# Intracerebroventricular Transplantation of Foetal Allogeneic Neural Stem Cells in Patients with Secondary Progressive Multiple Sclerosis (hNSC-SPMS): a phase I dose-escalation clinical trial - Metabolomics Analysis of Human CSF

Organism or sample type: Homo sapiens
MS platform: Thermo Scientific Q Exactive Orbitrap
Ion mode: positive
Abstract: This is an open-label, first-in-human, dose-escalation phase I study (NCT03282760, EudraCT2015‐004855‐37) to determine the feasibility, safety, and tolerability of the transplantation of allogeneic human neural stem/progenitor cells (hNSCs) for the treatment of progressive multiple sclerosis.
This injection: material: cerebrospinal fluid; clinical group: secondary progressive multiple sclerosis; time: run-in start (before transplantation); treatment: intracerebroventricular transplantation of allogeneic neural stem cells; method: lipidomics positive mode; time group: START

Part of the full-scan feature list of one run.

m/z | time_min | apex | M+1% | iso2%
366.9758 | 3.50 | 2.5e4 | - | -
597.0113 | 3.50 | 2.5e4 | - | -
136.9403 | 3.50 | 2.3e4 | - | -
694.9879 | 3.50 | 2.1e4 | - | -
776.9911 | 3.50 | 1.7e4 | - | -
259.0969 | 3.50 | 1.6e4 | - | -
423.1780 | 3.50 | 1.5e4 | - | -
660.6145 | 3.52 | 1.1e5 | 45 | 15
1202.3360 | 3.52 | 5.9e4 | 112 | 91
728.6845 | 3.52 | 3.9e4 | 43 | -
685.6364 | 3.52 | 2.9e4 | 70 | -
712.6457 | 3.52 | 2.8e4 | - | -
1276.3545 | 3.54 | 3.6e4 | - | -
809.6674 | 3.54 | 1.8e4 | - | -
156.0422 | 3.54 | 1.8e4 | - | -
197.0289 | 3.54 | 1.5e4 | - | -
381.1675 | 3.57 | 1.6e5 | - | -
740.6761 | 3.57 | 3.5e4 | - | -
612.9851 | 3.57 | 3.0e4 | - | -
699.6505 | 3.57 | 2.5e4 | - | -
657.6048 | 3.57 | 2.4e4 | - | -
480.9269 | 3.57 | 2.4e4 | - | -
394.3463 | 3.57 | 1.7e4 | - | -
186.1490 | 3.57 | 1.5e4 | - | -
671.2436 | 3.57 | 1.5e4 | - | -
727.6820 | 3.59 | 8.1e4 | - | -
674.6300 | 3.59 | 4.4e4 | 40 | -
475.0925 | 3.59 | 1.5e4 | - | -
768.7076 | 3.61 | 5.4e4 | - | -
794.7235 | 3.61 | 3.2e4 | - | -
220.1697 | 3.61 | 1.4e4 | - | -
493.1012 | 3.61 | 1.4e4 | - | -
546.9562 | 3.63 | 5.1e4 | - | -
782.7231 | 3.63 | 5.0e4 | - | -
804.7113 | 3.63 | 4.4e4 | 68 | 39
382.1709 | 3.63 | 3.9e4 | - | -
964.7384 | 3.63 | 3.4e4 | - | -
559.4942 | 3.63 | 2.7e4 | - | -
457.1368 | 3.63 | 1.8e4 | - | -
351.0017 | 3.63 | 1.6e4 | - | -
441.2251 | 3.65 | 1.9e5 | - | -
769.6743 | 3.65 | 1.2e5 | 68 | 25
489.2253 | 3.65 | 1.0e5 | 31 | -
796.7388 | 3.65 | 9.5e4 | 44 | -
822.7545 | 3.65 | 3.3e4 | - | -
710.9620 | 3.65 | 1.8e4 | - | -
966.7513 | 3.65 | 1.7e4 | - | -
810.7548 | 3.67 | 5.5e4 | 59 | -
848.7700 | 3.67 | 2.9e4 | - | -
531.2727 | 3.67 | 2.5e4 | - | -
824.7699 | 3.70 | 8.3e4 | 47 | -
902.8173 | 3.70 | 5.0e4 | 65 | -
876.8009 | 3.70 | 4.6e4 | - | -
850.7851 | 3.70 | 3.8e4 | - | -
838.7861 | 3.70 | 3.3e4 | - | -
413.2326 | 3.70 | 2.8e4 | - | -
311.3140 | 3.70 | 1.7e4 | - | -
551.5035 | 3.70 | 1.6e4 | - | -
158.1541 | 3.70 | 1.5e4 | - | -
483.2722 | 3.72 | 6.9e4 | - | -
442.2286 | 3.72 | 4.7e4 | - | -
968.7702 | 3.72 | 4.7e4 | 82 | -
852.8015 | 3.72 | 4.2e4 | 64 | -
453.2252 | 3.72 | 2.2e4 | - | -
297.2427 | 3.72 | 1.7e4 | - | -
285.2983 | 3.74 | 1.2e5 | - | -
197.1286 | 3.74 | 1.3e4 | - | -
703.4053 | 3.74 | 1.1e4 | - | -
257.2669 | 3.76 | 1.9e5 | - | -
880.8325 | 3.76 | 2.9e4 | - | -
185.1287 | 3.76 | 1.4e4 | - | -
972.8996 | 3.78 | 5.6e4 | 95 | 40
468.2654 | 3.78 | 2.2e4 | - | -
764.1794 | 3.78 | 1.4e4 | - | -
937.8616 | 3.81 | 8.7e4 | 90 | 34
628.9591 | 3.81 | 2.7e4 | - | -
764.5742 | 3.81 | 1.4e4 | - | -
430.2440 | 3.81 | 1.4e4 | - | -
323.1643 | 3.81 | 1.0e4 | - | -
1116.9971 | 3.83 | 2.0e4 | 90 | 53
202.1803 | 3.83 | 1.6e4 | - | -
679.0142 | 3.83 | 1.6e4 | - | -
322.3188 | 3.83 | 1.4e4 | - | -
372.3192 | 3.83 | 1.3e4 | - | -
1081.9593 | 3.83 | 1.1e4 | - | -
286.9706 | 3.83 | 9.5e3 | - | -
284.9726 | 3.85 | 1.4e5 | - | -
316.9206 | 3.85 | 2.4e4 | - | -
260.9281 | 3.85 | 1.5e4 | - | -
1082.9623 | 3.85 | 1.4e4 | - | -
726.9358 | 3.85 | 1.2e4 | - | -
174.1491 | 3.85 | 1.0e4 | - | -
202.9695 | 3.87 | 5.3e4 | - | -
382.9497 | 3.87 | 2.3e4 | - | -
457.1993 | 3.87 | 1.6e4 | - | -
379.1307 | 3.87 | 1.5e4 | - | -
792.9650 | 3.87 | 1.4e4 | - | -
379.2021 | 3.87 | 1.4e4 | - | -
501.0871 | 3.87 | 1.4e4 | - | -
594.1587 | 3.87 | 1.4e4 | - | -
776.9912 | 3.87 | 1.2e4 | - | -
266.9988 | 3.87 | 1.1e4 | - | -
270.0019 | 3.87 | 1.0e4 | - | -
218.9435 | 3.89 | 2.9e4 | - | -
575.1056 | 3.89 | 2.4e4 | - | -
276.9021 | 3.89 | 1.2e4 | - | -
470.2542 | 3.89 | 1.1e4 | - | -
374.2328 | 3.89 | 1.1e4 | - | -
1131.0107 | 3.89 | 1.1e4 | - | -
156.1021 | 3.89 | 9.6e3 | - | -
316.3214 | 3.94 | 3.1e4 | - | -
357.1404 | 3.94 | 1.1e4 | - | -
448.2697 | 3.96 | 7.1e4 | - | -
142.1228 | 3.96 | 1.4e4 | - | -
329.1749 | 3.96 | 1.3e4 | - | -
540.4473 | 3.96 | 1.3e4 | - | -
211.1241 | 3.96 | 1.2e4 | - | -
1285.1846 | 3.98 | 1.6e4 | 88 | -
344.3528 | 3.98 | 1.4e4 | - | -
498.2488 | 4.02 | 1.5e4 | - | -
160.1333 | 4.02 | 9.0e3 | - | -
394.1799 | 4.04 | 3.9e4 | - | -
340.3579 | 4.04 | 1.6e4 | - | -
396.1753 | 4.04 | 1.5e4 | - | -
604.3272 | 4.04 | 1.4e4 | - | -
634.4526 | 4.04 | 1.1e4 | - | -
239.2251 | 4.04 | 1.0e4 | - | -
136.1122 | 4.07 | 1.0e4 | - | -
419.2267 | 4.09 | 3.5e4 | - | -
490.3167 | 4.09 | 2.8e4 | - | -
401.2324 | 4.09 | 2.2e4 | - | -
297.2903 | 4.09 | 1.1e4 | - | -
198.1490 | 4.09 | 1.1e4 | - | -
195.1858 | 4.09 | 9.2e3 | - | -
367.3767 | 4.11 | 1.6e4 | - | -
343.2957 | 4.11 | 1.3e4 | - | -
413.1922 | 4.11 | 1.2e4 | - | -
703.4050 | 4.11 | 1.1e4 | - | -
245.1862 | 4.11 | 9.7e3 | - | -
527.3203 | 4.13 | 6.4e4 | 22 | -
432.2469 | 4.13 | 2.3e4 | - | -
300.0792 | 4.13 | 1.3e4 | - | -
420.3190 | 4.13 | 1.0e4 | - | -
414.1857 | 4.15 | 1.5e4 | - | -
205.0039 | 4.17 | 5.3e4 | - | -
248.0349 | 4.17 | 3.1e4 | - | -
734.3899 | 4.17 | 2.2e4 | - | -
401.1599 | 4.17 | 1.4e4 | - | -
373.0802 | 4.17 | 1.3e4 | - | -
453.1169 | 4.17 | 1.2e4 | - | -
420.2650 | 4.20 | 2.4e4 | - | -
661.3584 | 4.20 | 2.3e4 | - | -
647.4590 | 4.20 | 1.3e4 | - | -
776.2325 | 4.20 | 1.2e4 | - | -
720.4105 | 4.22 | 3.1e4 | - | -
450.2492 | 4.24 | 2.2e4 | - | -
449.2736 | 4.24 | 2.2e4 | - | -
359.1858 | 4.24 | 1.6e4 | - | -
244.1910 | 4.24 | 1.6e4 | - | -
421.2502 | 4.24 | 1.6e4 | - | -
251.1643 | 4.26 | 2.6e5 | - | -
169.1701 | 4.26 | 2.1e5 | 12 | -
526.3169 | 4.26 | 1.8e5 | - | -
461.2901 | 4.26 | 1.2e5 | - | -
431.2432 | 4.26 | 1.1e5 | - | -
341.1750 | 4.26 | 8.1e4 | - | -
437.1390 | 4.26 | 5.9e4 | 37 | -
184.1891 | 4.26 | 5.8e4 | - | -
173.0963 | 4.26 | 4.4e4 | - | -
412.1887 | 4.26 | 4.4e4 | - | -
160.0456 | 4.26 | 4.4e4 | - | -
184.1698 | 4.26 | 3.0e4 | - | -
470.1351 | 4.26 | 2.9e4 | - | -
201.0721 | 4.26 | 2.7e4 | - | -
463.1630 | 4.26 | 2.2e4 | - | -
227.0834 | 4.26 | 2.1e4 | - | -
399.1658 | 4.26 | 1.8e4 | - | -
202.0676 | 4.26 | 1.8e4 | - | -
203.0627 | 4.26 | 1.8e4 | - | -
258.2704 | 4.26 | 1.6e4 | - | -
161.0409 | 4.26 | 1.5e4 | - | -
372.3194 | 4.26 | 1.5e4 | - | -
300.1677 | 4.26 | 1.5e4 | - | -
224.0980 | 4.26 | 1.4e4 | - | -
475.0922 | 4.26 | 1.3e4 | - | -
286.3017 | 4.26 | 1.3e4 | - | -
304.0791 | 4.26 | 1.2e4 | - | -
135.0806 | 4.28 | 1.1e5 | - | -
486.2760 | 4.28 | 4.2e4 | - | -
575.3203 | 4.28 | 2.4e4 | - | -
454.2361 | 4.28 | 1.5e4 | - | -
189.0911 | 4.28 | 1.4e4 | - | -
477.1508 | 4.28 | 1.3e4 | - | -
305.0751 | 4.28 | 1.3e4 | - | -
240.2324 | 4.28 | 1.3e4 | - | -
163.0635 | 4.28 | 1.1e4 | - | -
223.0964 | 4.28 | 1.0e4 | - | -
762.4573 | 4.30 | 1.6e4 | - | -
197.0791 | 4.30 | 1.5e4 | - | -
259.0968 | 4.30 | 1.2e4 | - | -
141.1387 | 4.33 | 8.5e4 | - | -
462.2939 | 4.33 | 3.7e4 | - | -
478.1919 | 4.33 | 2.5e4 | - | -
710.9620 | 4.33 | 1.8e4 | - | -
546.4006 | 4.33 | 1.4e4 | - | -
470.2541 | 4.33 | 1.3e4 | - | -
210.1018 | 4.33 | 1.2e4 | - | -
604.3273 | 4.33 | 1.2e4 | - | -
418.2227 | 4.35 | 1.5e5 | - | -
574.3168 | 4.35 | 5.5e4 | - | -
170.1541 | 4.35 | 3.4e4 | - | -
263.1522 | 4.35 | 2.5e4 | - | -
473.2900 | 4.35 | 2.1e4 | - | -
347.0964 | 4.35 | 1.2e4 | - | -
285.0665 | 4.35 | 1.1e4 | - | -
203.0934 | 4.37 | 3.3e4 | - | -
397.1421 | 4.37 | 2.1e4 | - | -
419.1286 | 4.37 | 2.1e4 | - | -
302.3055 | 4.37 | 1.9e4 | - | -
439.1886 | 4.37 | 1.3e4 | - | -
552.2091 | 4.37 | 1.2e4 | - | -
280.1515 | 4.37 | 1.2e4 | - | -
198.2047 | 4.39 | 8.8e4 | - | -
479.1858 | 4.39 | 2.8e4 | - | -
502.2359 | 4.39 | 2.6e4 | - | -
313.1437 | 4.39 | 2.3e4 | - | -
170.1653 | 4.39 | 1.7e4 | - | -
556.4423 | 4.39 | 1.3e4 | - | -
479.3202 | 4.41 | 1.5e5 | - | -
262.1502 | 4.41 | 1.5e5 | - | -
220.1032 | 4.41 | 6.3e4 | - | -
478.2810 | 4.41 | 5.3e4 | - | -
643.3467 | 4.41 | 3.0e4 | - | -
239.1009 | 4.41 | 3.0e4 | - | -
238.1056 | 4.41 | 2.9e4 | - | -
257.1684 | 4.41 | 2.8e4 | - | -
342.1783 | 4.41 | 2.1e4 | - | -
575.1058 | 4.41 | 1.8e4 | - | -
721.4140 | 4.41 | 1.7e4 | - | -
382.9498 | 4.41 | 1.6e4 | - | -
453.1165 | 4.41 | 1.4e4 | - | -
146.1177 | 4.41 | 1.3e4 | - | -
300.0791 | 4.41 | 1.3e4 | - | -
436.2338 | 4.43 | 1.3e5 | - | -
130.1593 | 4.43 | 1.1e5 | - | -
441.1760 | 4.43 | 4.0e4 | - | -
243.1191 | 4.43 | 3.6e4 | - | -
156.1578 | 4.43 | 2.9e4 | - | -
501.2335 | 4.43 | 2.6e4 | - | -
472.1318 | 4.43 | 2.3e4 | - | -
597.0113 | 4.43 | 2.1e4 | - | -
452.3949 | 4.43 | 1.5e4 | - | -
792.9655 | 4.43 | 1.4e4 | - | -
776.9907 | 4.43 | 1.4e4 | - | -
484.1553 | 4.43 | 1.3e4 | - | -
297.2428 | 4.43 | 1.2e4 | - | -
271.0508 | 4.46 | 4.0e4 | - | -
482.4056 | 4.46 | 2.9e4 | - | -
468.3900 | 4.46 | 2.0e4 | - | -
351.0017 | 4.46 | 1.3e4 | - | -
181.1701 | 4.46 | 1.3e4 | - | -
634.4532 | 4.46 | 1.3e4 | - | -
597.2239 | 4.46 | 1.2e4 | - | -
252.1675 | 4.48 | 4.3e4 | - | -
504.2083 | 4.48 | 2.4e4 | - | -
383.2219 | 4.48 | 2.2e4 | - | -
198.1855 | 4.48 | 1.8e4 | - | -
219.0742 | 4.48 | 1.5e4 | - | -
614.4841 | 4.48 | 1.5e4 | - | -
590.4268 | 4.48 | 1.4e4 | - | -
528.3228 | 4.48 | 1.3e4 | - | -
221.1347 | 4.48 | 1.2e4 | - | -
435.1424 | 4.50 | 1.4e5 | 35 | -
290.0818 | 4.50 | 6.4e4 | - | -
525.1893 | 4.50 | 3.8e4 | 40 | -
417.1319 | 4.50 | 3.4e4 | - | -
161.0961 | 4.50 | 3.2e4 | - | -
570.4581 | 4.50 | 2.2e4 | - | -
496.4212 | 4.50 | 2.0e4 | - | -
457.1995 | 4.50 | 1.8e4 | - | -
794.4472 | 4.50 | 1.8e4 | - | -
379.1307 | 4.50 | 1.8e4 | - | -
430.2439 | 4.50 | 1.7e4 | - | -
231.0685 | 4.50 | 1.6e4 | - | -
679.0144 | 4.50 | 1.4e4 | - | -
266.1197 | 4.50 | 1.3e4 | - | -
241.0981 | 4.50 | 1.3e4 | - | -
259.0968 | 4.50 | 1.3e4 | - | -
776.2314 | 4.50 | 1.3e4 | - | -
251.1280 | 4.52 | 6.2e4 | - | -
278.1278 | 4.52 | 2.3e4 | - | -
205.0672 | 4.52 | 2.1e4 | - | -
441.1892 | 4.52 | 1.6e4 | - | -
479.2847 | 4.52 | 1.6e4 | - | -
549.2347 | 4.52 | 1.2e4 | - | -
517.2115 | 4.54 | 1.6e4 | - | -
168.0374 | 4.54 | 1.2e4 | - | -
485.2732 | 4.57 | 2.2e5 | - | -
420.2467 | 4.57 | 9.7e4 | - | -
212.0374 | 4.57 | 2.1e4 | - | -
442.1787 | 4.57 | 1.4e4 | - | -
258.1382 | 4.57 | 1.4e4 | - | -
240.1027 | 4.57 | 1.3e4 | - | -
477.1894 | 4.59 | 6.0e4 | - | -
467.2436 | 4.59 | 2.5e4 | - | -
526.2821 | 4.59 | 2.3e4 | - | -
538.3169 | 4.59 | 2.2e4 | - | -
367.3766 | 4.59 | 1.5e4 | - | -
300.1676 | 4.59 | 1.5e4 | - | -
288.2534 | 4.59 | 1.5e4 | - | -
171.1130 | 4.59 | 1.3e4 | - | -
546.4007 | 4.59 | 1.3e4 | - | -
155.1544 | 4.61 | 2.5e5 | - | -
437.2375 | 4.61 | 3.5e4 | - | -
264.1477 | 4.61 | 2.8e4 | - | -
387.1805 | 4.61 | 2.1e4 | - | -
493.1668 | 4.61 | 2.0e4 | - | -
512.4163 | 4.61 | 1.9e4 | - | -
527.1863 | 4.61 | 1.9e4 | - | -
225.2092 | 4.61 | 1.8e4 | - | -
359.1859 | 4.61 | 1.4e4 | - | -
467.2626 | 4.63 | 1.1e5 | - | -
192.1100 | 4.63 | 5.8e4 | - | -
290.2692 | 4.63 | 3.4e4 | - | -
401.1962 | 4.63 | 1.7e4 | - | -
768.4115 | 4.63 | 1.6e4 | - | -
241.1734 | 4.63 | 1.4e4 | - | -
274.2742 | 4.65 | 5.8e4 | - | -
225.1963 | 4.65 | 4.6e4 | - | -
226.1803 | 4.65 | 4.0e4 | - | -
493.2589 | 4.65 | 2.7e4 | - | -
193.0067 | 4.65 | 2.1e4 | - | -
497.1539 | 4.65 | 1.5e4 | - | -
744.2621 | 4.65 | 1.2e4 | - | -
540.5357 | 4.65 | 1.1e4 | - | -
299.1644 | 4.67 | 6.7e4 | - | -
660.3534 | 4.67 | 5.4e4 | - | -
438.2761 | 4.67 | 3.5e4 | - | -
480.3232 | 4.67 | 2.9e4 | - | -
144.1020 | 4.67 | 1.5e4 | - | -
419.2623 | 4.70 | 1.4e5 | - | -
642.3429 | 4.70 | 6.2e4 | - | -
230.2480 | 4.70 | 3.2e4 | - | -
702.4001 | 4.70 | 3.1e4 | - | -
247.0508 | 4.72 | 1.7e5 | - | -
396.2289 | 4.72 | 7.1e4 | - | -
462.1613 | 4.72 | 5.4e4 | - | -
360.2079 | 4.72 | 4.8e4 | - | -
204.0199 | 4.72 | 3.4e4 | - | -
433.1086 | 4.72 | 2.5e4 | - | -
419.2071 | 4.72 | 2.4e4 | - | -
505.0855 | 4.72 | 1.2e4 | - | -
451.1199 | 4.74 | 5.3e4 | 35 | -
209.2014 | 4.74 | 4.4e4 | - | -
678.3641 | 4.74 | 3.1e4 | 51 | -
478.1388 | 4.74 | 3.1e4 | 48 | -
430.2592 | 4.74 | 2.9e4 | - | -
752.4003 | 4.74 | 2.3e4 | - | -
213.0566 | 4.74 | 2.1e4 | - | -
517.2116 | 4.74 | 1.7e4 | - | -
218.0702 | 4.76 | 1.4e5 | - | -
235.1220 | 4.76 | 1.3e5 | - | -
319.0556 | 4.76 | 1.2e5 | - | -
459.1868 | 4.76 | 1.0e5 | 34 | 14
237.1013 | 4.76 | 8.7e4 | - | -
146.1541 | 4.76 | 7.2e4 | - | -
345.0997 | 4.76 | 6.5e4 | - | -
249.2540 | 4.76 | 6.4e4 | - | -
475.1648 | 4.76 | 6.3e4 | - | -
236.0727 | 4.76 | 5.8e4 | - | -
279.1846 | 4.76 | 5.8e4 | - | -
256.1845 | 4.76 | 4.5e4 | - | -
247.1141 | 4.76 | 4.2e4 | - | -
239.1261 | 4.76 | 4.0e4 | - | -
255.1035 | 4.76 | 3.9e4 | - | -
241.1231 | 4.76 | 3.6e4 | - | -
199.0392 | 4.76 | 3.5e4 | - | -
323.0774 | 4.76 | 3.4e4 | - | -
266.1450 | 4.76 | 2.5e4 | - | -
282.1227 | 4.76 | 2.4e4 | - | -
176.0233 | 4.76 | 2.3e4 | - | -
197.0792 | 4.76 | 2.1e4 | - | -
457.1536 | 4.76 | 2.1e4 | - | -
240.0758 | 4.76 | 1.9e4 | - | -
361.1025 | 4.78 | 2.7e5 | 21 | -
279.1483 | 4.78 | 2.6e5 | 11 | -
219.0304 | 4.78 | 2.6e5 | - | -
161.0661 | 4.78 | 1.9e5 | - | -
181.0287 | 4.78 | 1.9e5 | - | -
140.0021 | 4.78 | 1.7e5 | - | -
159.0330 | 4.78 | 1.5e5 | - | -
158.0119 | 4.78 | 1.5e5 | - | -
218.1067 | 4.78 | 1.5e5 | - | -
175.0644 | 4.78 | 1.5e5 | - | -
165.0512 | 4.78 | 1.5e5 | - | -
185.0827 | 4.78 | 1.5e5 | - | -
301.0449 | 4.78 | 1.3e5 | - | -
237.1377 | 4.78 | 1.2e5 | - | -
303.0780 | 4.78 | 1.2e5 | - | -
241.0862 | 4.78 | 1.1e5 | - | -
